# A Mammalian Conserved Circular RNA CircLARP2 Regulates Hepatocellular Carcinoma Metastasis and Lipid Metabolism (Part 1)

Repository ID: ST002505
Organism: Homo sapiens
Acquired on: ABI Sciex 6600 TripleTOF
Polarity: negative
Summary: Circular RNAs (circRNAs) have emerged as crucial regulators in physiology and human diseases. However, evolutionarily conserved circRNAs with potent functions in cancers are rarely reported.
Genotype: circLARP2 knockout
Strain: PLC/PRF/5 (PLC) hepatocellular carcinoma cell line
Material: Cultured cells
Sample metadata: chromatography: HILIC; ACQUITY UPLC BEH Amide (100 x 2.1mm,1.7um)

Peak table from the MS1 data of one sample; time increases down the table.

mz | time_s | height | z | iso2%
1435.132 | 690 | 2.6e5 | 1 | -
293.177 | 690 | 1.9e5 | - | -
844.650 | 690 | 1.9e5 | - | -
782.604 | 690 | 1.5e5 | - | -
815.515 | 690 | 1.4e5 | - | -
1478.916 | 691 | 3.7e5 | 1 | -
1367.847 | 691 | 3.3e5 | 1 | -
880.507 | 691 | 3.2e5 | - | -
1508.116 | 691 | 3.0e5 | - | -
750.930 | 691 | 2.9e5 | - | -
217.814 | 691 | 2.5e5 | - | -
744.592 | 691 | 2.2e5 | - | -
824.545 | 691 | 2.1e5 | - | -
236.106 | 691 | 1.6e5 | - | -
789.556 | 692 | 5.9e5 | - | -
1528.120 | 692 | 3.4e5 | 1 | -
726.914 | 692 | 3.3e5 | 1 | -
1450.067 | 692 | 2.8e5 | 1 | -
764.560 | 693 | 9.0e5 | - | -
1455.100 | 693 | 8.8e5 | 1 | -
718.578 | 693 | 7.1e5 | 1 | -
1538.157 | 693 | 5.9e5 | 1 | -
844.550 | 693 | 4.1e5 | - | -
878.631 | 693 | 3.4e5 | 1 | -
856.505 | 693 | 3.1e5 | - | -
1460.138 | 693 | 2.7e5 | 1 | -
700.172 | 693 | 2.5e5 | - | -
944.635 | 693 | 2.4e5 | - | -
864.615 | 694 | 1.2e6 | 1 | -
1462.126 | 694 | 5.9e5 | 1 | 48
934.658 | 694 | 5.5e5 | 1 | -
1400.875 | 694 | 1.7e5 | - | -
942.692 | 695 | 5.5e5 | - | -
1564.171 | 695 | 3.7e5 | 1 | -
1486.177 | 695 | 3.0e5 | 1 | -
1578.204 | 695 | 2.8e5 | - | -
1511.189 | 695 | 2.5e5 | - | -
554.517 | 695 | 2.4e5 | - | -
819.590 | 695 | 1.5e5 | - | -
874.582 | 696 | 5.2e5 | - | -
1583.150 | 696 | 1.9e5 | - | -
897.638 | 697 | 5.6e5 | 1 | -
943.630 | 697 | 3.4e5 | - | -
716.563 | 697 | 2.1e5 | - | -
704.550 | 698 | 1.1e6 | - | -
828.619 | 698 | 1.1e6 | - | -
1594.208 | 698 | 1.1e6 | 1 | 45
1617.258 | 698 | 9.3e5 | 1 | 80
916.677 | 698 | 6.6e5 | - | -
1491.158 | 698 | 5.5e5 | 1 | -
968.587 | 698 | 1.9e5 | - | -
1628.228 | 699 | 2.6e5 | - | -
1484.922 | 699 | 2.3e5 | - | -
1591.235 | 700 | 1.0e6 | 1 | 62
962.571 | 700 | 5.1e5 | - | -
1688.210 | 700 | 4.8e5 | 1 | 65
742.579 | 700 | 4.6e5 | 1 | -
1541.178 | 700 | 4.4e5 | - | -
1249.822 | 700 | 4.2e5 | - | -
916.570 | 700 | 2.4e5 | - | -
920.625 | 700 | 1.7e5 | - | -
892.646 | 701 | 6.0e5 | 1 | -
822.584 | 701 | 5.9e5 | 1 | 54
859.092 | 701 | 4.2e5 | 1 | -
1604.219 | 701 | 3.4e5 | 1 | -
960.676 | 701 | 2.8e5 | 1 | -
705.556 | 701 | 1.9e5 | - | -
832.189 | 702 | 1.1e6 | 1 | -
1517.172 | 702 | 4.1e5 | 1 | -
858.179 | 702 | 4.0e5 | - | -
773.535 | 702 | 4.0e5 | 1 | -
1590.204 | 702 | 3.9e5 | - | -
1672.254 | 703 | 8.8e5 | 1 | 52
832.143 | 703 | 4.8e5 | - | -
1542.179 | 703 | 3.7e5 | - | -
1714.225 | 703 | 3.1e5 | 1 | 55
1630.227 | 703 | 2.8e5 | 1 | -
217.811 | 703 | 2.1e5 | - | -
861.673 | 703 | 1.9e5 | - | -
1014.713 | 704 | 1.2e6 | 1 | 23
800.610 | 704 | 8.3e5 | - | -
1540.168 | 704 | 5.2e5 | - | -
844.599 | 704 | 4.6e5 | 1 | -
1566.194 | 704 | 3.6e5 | 1 | -
963.572 | 704 | 3.5e5 | - | -
688.530 | 705 | 1.2e6 | 1 | -
568.533 | 705 | 6.5e5 | 1 | -
882.624 | 705 | 5.7e5 | 1 | -
1669.288 | 705 | 4.3e5 | 1 | 87
1205.793 | 705 | 4.0e5 | - | -
968.706 | 705 | 3.9e5 | 1 | -
849.600 | 705 | 3.0e5 | 1 | -
1610.197 | 705 | 1.5e5 | - | -
989.586 | 705 | 1.5e5 | - | -
818.576 | 706 | 8.9e5 | 1 | -
1582.184 | 706 | 7.6e5 | 1 | 46
935.661 | 706 | 1.6e5 | - | -
1556.168 | 707 | 1.2e6 | 1 | 61
817.582 | 707 | 7.3e5 | - | -
1579.215 | 707 | 3.7e5 | 1 | 47
862.561 | 707 | 1.4e5 | - | -
923.652 | 708 | 9.0e5 | 1 | -
989.704 | 708 | 4.8e5 | - | -
942.692 | 708 | 3.0e5 | - | -
899.521 | 708 | 1.5e5 | - | -
828.579 | 708 | 1.2e5 | - | -
788.585 | 709 | 4.4e5 | 1 | -
1553.202 | 709 | 2.9e5 | 1 | -
943.631 | 709 | 2.7e5 | - | -
897.637 | 710 | 6.5e5 | 1 | -
968.587 | 710 | 2.6e5 | - | -
1528.172 | 710 | 2.4e5 | 1 | -
1502.156 | 710 | 2.0e5 | - | -
904.533 | 710 | 1.8e5 | - | -
1608.196 | 710 | 1.5e5 | 1 | -
1164.767 | 711 | 1.2e6 | 1 | 31
821.593 | 711 | 8.9e5 | - | -
744.594 | 711 | 6.5e5 | - | -
782.610 | 711 | 2.8e5 | - | -
694.602 | 711 | 2.1e5 | - | -
910.620 | 711 | 1.2e5 | - | -
782.534 | 712 | 5.4e5 | 1 | -
872.605 | 712 | 3.6e5 | 1 | -
818.589 | 712 | 3.4e5 | - | -
888.582 | 712 | 1.4e5 | - | -
864.575 | 712 | 1.3e5 | - | -
740.608 | 712 | 1.2e5 | - | -
870.566 | 713 | 3.5e5 | 1 | 31
994.602 | 713 | 2.9e5 | 1 | -
988.583 | 713 | 2.7e5 | - | -
848.594 | 713 | 2.5e5 | - | -
763.571 | 713 | 1.2e5 | - | -
972.602 | 713 | 1.1e5 | - | -
868.648 | 714 | 1.0e6 | - | -
794.535 | 714 | 7.2e5 | 1 | 17
1196.795 | 714 | 5.7e5 | 1 | 34
854.633 | 714 | 4.4e5 | - | -
824.546 | 714 | 2.8e5 | 1 | -
1138.750 | 714 | 2.6e5 | 1 | -
880.648 | 714 | 2.5e5 | - | -
916.648 | 714 | 2.4e5 | 1 | -
1591.191 | 714 | 2.0e5 | - | -
242.944 | 714 | 2.0e5 | - | -
875.617 | 714 | 1.5e5 | - | -
594.548 | 714 | 1.4e5 | - | -
991.640 | 714 | 1.0e5 | - | -
678.532 | 715 | 5.5e5 | 1 | -
958.617 | 715 | 1.9e5 | 1 | -
888.597 | 715 | 1.4e5 | - | -
1293.096 | 715 | 1.4e5 | - | -
1425.174 | 715 | 1.3e5 | - | -
668.586 | 715 | 1.2e5 | - | -
844.550 | 716 | 7.5e5 | 1 | -
952.630 | 716 | 7.1e5 | 1 | -
824.620 | 716 | 6.3e5 | 1 | -
786.532 | 716 | 4.3e5 | 1 | -
654.571 | 716 | 2.1e5 | 1 | -
766.576 | 716 | 1.9e5 | - | -
1170.779 | 716 | 1.8e5 | 1 | -
203.060 | 716 | 1.4e5 | - | -
649.554 | 716 | 1.4e5 | - | -
1565.176 | 716 | 1.1e5 | - | -
1698.266 | 716 | 1.0e5 | 1 | 86
627.535 | 717 | 5.7e5 | 1 | -
760.589 | 717 | 2.5e5 | 1 | -
870.659 | 717 | 2.0e5 | - | -
915.618 | 717 | 1.9e5 | - | -
1590.186 | 717 | 1.5e5 | - | -
828.576 | 717 | 1.3e5 | - | -
688.531 | 718 | 1.1e6 | 1 | 19
1628.971 | 718 | 5.8e5 | 1 | 49
1558.183 | 718 | 4.7e5 | 1 | 59
1310.103 | 718 | 4.1e5 | 1 | 42
1522.124 | 718 | 2.0e5 | 1 | -
802.518 | 718 | 1.7e5 | - | -
1473.114 | 718 | 1.5e5 | - | -
1464.113 | 718 | 1.1e5 | - | -
1626.173 | 718 | 1.1e5 | - | -
880.534 | 719 | 6.5e5 | 1 | 18
1584.199 | 719 | 3.1e5 | 1 | 59
1135.725 | 719 | 2.7e5 | 1 | -
780.594 | 719 | 2.6e5 | - | -
942.503 | 719 | 2.4e5 | - | -
829.530 | 719 | 1.5e5 | - | -
760.516 | 719 | 1.2e5 | - | -
1543.180 | 719 | 1.2e5 | - | -
1492.932 | 720 | 1.2e6 | 1 | 44
1532.171 | 720 | 4.9e5 | 1 | 35
931.632 | 720 | 2.2e5 | - | -
990.713 | 720 | 2.0e5 | - | -
874.515 | 721 | 1.2e6 | 1 | -
744.175 | 721 | 8.2e5 | - | -
780.639 | 721 | 3.4e5 | 1 | -
1546.185 | 721 | 3.4e5 | 1 | 50
881.682 | 721 | 2.0e5 | - | -
1581.095 | 721 | 1.2e5 | - | -
1512.103 | 722 | 9.7e5 | 1 | 44
1498.126 | 722 | 6.3e5 | 1 | 35
839.563 | 722 | 4.8e5 | - | -
964.695 | 722 | 3.7e5 | 1 | -
1526.204 | 722 | 3.0e5 | 1 | -
828.520 | 722 | 3.0e5 | - | -
1530.193 | 722 | 2.6e5 | 1 | -
1555.217 | 722 | 2.5e5 | 1 | 73
858.542 | 722 | 2.2e5 | - | -
1574.074 | 722 | 2.1e5 | 1 | -
480.312 | 722 | 2.0e5 | - | -
868.607 | 722 | 1.5e5 | - | -
1525.142 | 722 | 1.3e5 | - | -
1566.160 | 722 | 1.2e5 | - | -
1460.112 | 723 | 7.5e5 | 1 | 47
281.249 | 723 | 4.2e5 | 1 | -
771.642 | 723 | 3.3e5 | - | -
1538.119 | 723 | 2.4e5 | 1 | -
813.593 | 723 | 1.4e5 | - | -
807.552 | 723 | 1.4e5 | - | -
1594.215 | 723 | 1.1e5 | - | -
662.575 | 724 | 4.3e5 | 1 | -
1482.913 | 724 | 4.1e5 | 1 | 47
906.636 | 724 | 3.9e5 | - | -
1478.521 | 724 | 3.4e5 | 2 | -
1500.188 | 724 | 2.7e5 | 1 | -
1486.129 | 724 | 2.0e5 | 1 | -
283.265 | 724 | 1.4e5 | - | -
636.561 | 725 | 1.0e6 | 1 | -
764.560 | 725 | 7.5e5 | 1 | -
754.622 | 725 | 5.6e5 | 1 | -
1449.849 | 725 | 3.6e5 | 1 | 37
1105.736 | 725 | 2.9e5 | 2 | -
1424.891 | 725 | 2.7e5 | 2 | -
1540.143 | 725 | 2.4e5 | - | -
918.664 | 725 | 2.1e5 | - | -
590.554 | 725 | 2.0e5 | - | -
1491.529 | 725 | 1.7e5 | 2 | -
862.560 | 725 | 1.4e5 | - | -
1482.094 | 725 | 1.1e5 | - | -
683.544 | 725 | 1.1e5 | - | -
1467.418 | 726 | 1.1e6 | 1 | -
231.932 | 726 | 8.5e5 | - | -
1289.850 | 726 | 2.3e5 | 1 | -
626.530 | 726 | 2.1e5 | - | -
265.149 | 726 | 2.0e5 | - | -
653.551 | 726 | 2.0e5 | - | -
900.532 | 726 | 1.6e5 | - | -
1534.903 | 727 | 1.0e6 | 1 | 35
311.021 | 727 | 3.2e5 | - | -
926.616 | 727 | 2.4e5 | 1 | -
1630.975 | 727 | 2.0e5 | - | -
888.579 | 727 | 1.2e5 | - | -
908.645 | 727 | 1.1e5 | - | -
232.932 | 727 | 1.1e5 | - | -
956.708 | 728 | 7.6e5 | 1 | 19
1309.841 | 728 | 7.6e5 | 1 | 26
869.650 | 728 | 5.9e5 | 1 | -
690.547 | 728 | 2.2e5 | - | -
401.079 | 728 | 1.6e5 | - | -
1155.288 | 728 | 1.5e5 | 2 | -
1593.205 | 728 | 1.5e5 | - | -
1505.566 | 728 | 1.3e5 | - | -
1553.222 | 728 | 1.2e5 | - | -
1255.776 | 729 | 1.1e6 | 1 | 35
910.658 | 729 | 8.4e5 | - | -
730.579 | 729 | 6.6e5 | 1 | -
1543.214 | 729 | 4.2e5 | 1 | 52
988.735 | 729 | 3.7e5 | 1 | -
1279.832 | 729 | 2.4e5 | 1 | -
1423.832 | 729 | 2.4e5 | - | -
669.513 | 729 | 2.3e5 | 1 | -
761.583 | 729 | 2.1e5 | - | -
1365.877 | 729 | 1.5e5 | - | -
960.635 | 729 | 1.4e5 | 1 | -
1611.203 | 729 | 1.1e5 | 1 | -
1541.597 | 729 | 1.0e5 | - | -
1034.740 | 730 | 1.1e6 | 1 | 27
1331.823 | 730 | 3.6e5 | 1 | 47
1516.172 | 730 | 2.4e5 | - | -
1161.738 | 730 | 1.9e5 | 1 | -
921.652 | 730 | 1.0e5 | - | -
979.642 | 731 | 3.1e5 | 1 | -
973.624 | 731 | 2.4e5 | 1 | -
1642.324 | 731 | 2.2e5 | 1 | -
930.692 | 731 | 2.0e5 | 1 | -
681.529 | 731 | 1.9e5 | - | -
815.668 | 731 | 1.6e5 | - | -
1569.229 | 731 | 1.5e5 | 1 | -
862.637 | 731 | 1.4e5 | - | -
962.720 | 731 | 1.4e5 | - | -
859.591 | 731 | 1.2e5 | - | -
1102.729 | 731 | 1.0e5 | - | -
976.699 | 732 | 5.3e5 | 1 | 18
1615.276 | 732 | 4.3e5 | 1 | 56
890.641 | 732 | 3.1e5 | - | -
910.617 | 732 | 2.6e5 | - | -
1683.263 | 732 | 1.4e5 | 1 | -
1562.214 | 732 | 1.2e5 | 1 | -
717.563 | 733 | 3.6e5 | 1 | -
780.639 | 733 | 3.4e5 | - | -
1008.725 | 733 | 3.4e5 | 1 | 22
946.574 | 733 | 2.6e5 | 1 | -
940.630 | 733 | 2.6e5 | 1 | -
896.669 | 733 | 2.0e5 | - | -
854.629 | 733 | 1.9e5 | - | -
1542.189 | 733 | 1.9e5 | - | -
1645.279 | 733 | 1.9e5 | 1 | -
1614.247 | 733 | 1.2e5 | - | -
732.558 | 734 | 8.0e5 | 1 | 15
757.628 | 734 | 7.2e5 | 1 | -
786.605 | 734 | 5.3e5 | 1 | -
914.615 | 734 | 4.7e5 | 1 | 27
828.594 | 734 | 4.2e5 | 1 | -
1588.233 | 734 | 4.0e5 | 1 | -
808.551 | 734 | 3.1e5 | 1 | -
812.620 | 734 | 3.1e5 | 1 | -
849.675 | 734 | 2.4e5 | 1 | -
866.631 | 735 | 1.1e6 | 1 | -
930.596 | 735 | 1.6e5 | - | -
1014.564 | 735 | 1.3e5 | - | -
1656.224 | 735 | 1.3e5 | 1 | 75
943.679 | 735 | 1.3e5 | 1 | -
766.579 | 736 | 1.0e6 | 1 | -
952.588 | 736 | 3.5e5 | 1 | -
694.602 | 736 | 3.1e5 | 1 | 18
1209.782 | 736 | 2.2e5 | 1 | 58
1355.778 | 736 | 2.0e5 | 1 | -
1618.242 | 736 | 1.3e5 | 1 | 87
1241.790 | 736 | 1.3e5 | - | -
1574.191 | 736 | 9.9e4 | 1 | -
1287.797 | 737 | 9.2e5 | 1 | 34
870.565 | 737 | 3.7e5 | 1 | 49
1564.232 | 737 | 2.6e5 | 1 | -
864.576 | 737 | 2.2e5 | 1 | -
1632.223 | 737 | 1.5e5 | - | -
1052.697 | 738 | 8.9e5 | 1 | 26
869.682 | 738 | 8.4e5 | 1 | 27
858.681 | 738 | 5.9e5 | - | -
936.673 | 738 | 2.2e5 | 1 | 47
1540.231 | 738 | 1.8e5 | 1 | -
922.575 | 738 | 1.8e5 | 1 | -
876.578 | 738 | 1.2e5 | - | -
928.590 | 739 | 3.2e5 | 1 | -
783.579 | 739 | 2.5e5 | - | -
776.548 | 739 | 2.3e5 | - | -
888.536 | 739 | 2.1e5 | - | -
668.586 | 739 | 2.1e5 | 1 | -
599.531 | 739 | 2.1e5 | - | -
1500.182 | 739 | 2.0e5 | 1 | -
882.522 | 739 | 1.9e5 | 1 | -
1524.176 | 739 | 1.6e5 | 1 | -
1550.190 | 739 | 1.4e5 | 1 | -
1634.237 | 739 | 1.0e5 | - | -
820.551 | 740 | 9.7e5 | 1 | 13
688.591 | 740 | 9.4e5 | 1 | 13
1261.780 | 740 | 4.1e5 | 1 | -
626.550 | 740 | 2.3e5 | - | -
602.531 | 740 | 2.1e5 | - | -
677.548 | 740 | 1.4e5 | - | -
764.585 | 740 | 1.3e5 | - | -
629.550 | 740 | 1.2e5 | - | -
563.554 | 740 | 1.1e5 | - | -
566.554 | 742 | 3.7e5 | 1 | -
1314.758 | 742 | 3.4e5 | 1 | 26
624.505 | 742 | 3.3e5 | 1 | -
1526.195 | 742 | 2.0e5 | 1 | -
642.586 | 742 | 1.3e5 | - | -
1168.755 | 743 | 6.0e5 | 1 | 56
395.391 | 743 | 2.6e5 | 1 | -
1567.249 | 743 | 2.4e5 | 1 | -
638.576 | 743 | 2.4e5 | 1 | -
580.533 | 743 | 1.6e5 | - | -
856.609 | 743 | 1.5e5 | - | -
1032.724 | 743 | 1.3e5 | 1 | -
1553.214 | 743 | 1.3e5 | - | -
708.618 | 744 | 1.2e6 | 1 | 15
898.658 | 744 | 5.3e5 | 1 | 22
782.612 | 744 | 3.3e5 | - | -
662.612 | 744 | 2.7e5 | 1 | -
1200.764 | 744 | 2.1e5 | 1 | -
743.581 | 744 | 2.0e5 | - | -
1308.742 | 744 | 1.9e5 | 1 | -
698.589 | 744 | 1.2e5 | - | -
256.956 | 744 | 1.2e5 | - | -
725.609 | 744 | 1.0e5 | - | -
1468.932 | 745 | 8.5e5 | 1 | 38
1481.933 | 745 | 4.1e5 | 1 | -
828.658 | 745 | 2.9e5 | 1 | -
1262.739 | 745 | 1.7e5 | 1 | -
1618.281 | 745 | 1.6e5 | 1 | -
1518.189 | 745 | 1.5e5 | 1 | 50
777.552 | 745 | 1.3e5 | - | -
872.581 | 746 | 6.0e5 | 1 | 15
1592.265 | 746 | 5.3e5 | 1 | 41
1578.220 | 746 | 2.3e5 | 1 | 48
819.061 | 746 | 1.5e5 | 1 | -
1660.249 | 746 | 1.5e5 | 1 | 52
1570.225 | 746 | 1.1e5 | - | -
756.637 | 746 | 1.0e5 | - | -
682.602 | 747 | 8.2e5 | 1 | -
1383.876 | 747 | 5.3e5 | 1 | 46
1544.206 | 747 | 4.3e5 | 1 | 41
808.598 | 747 | 4.3e5 | 1 | 43
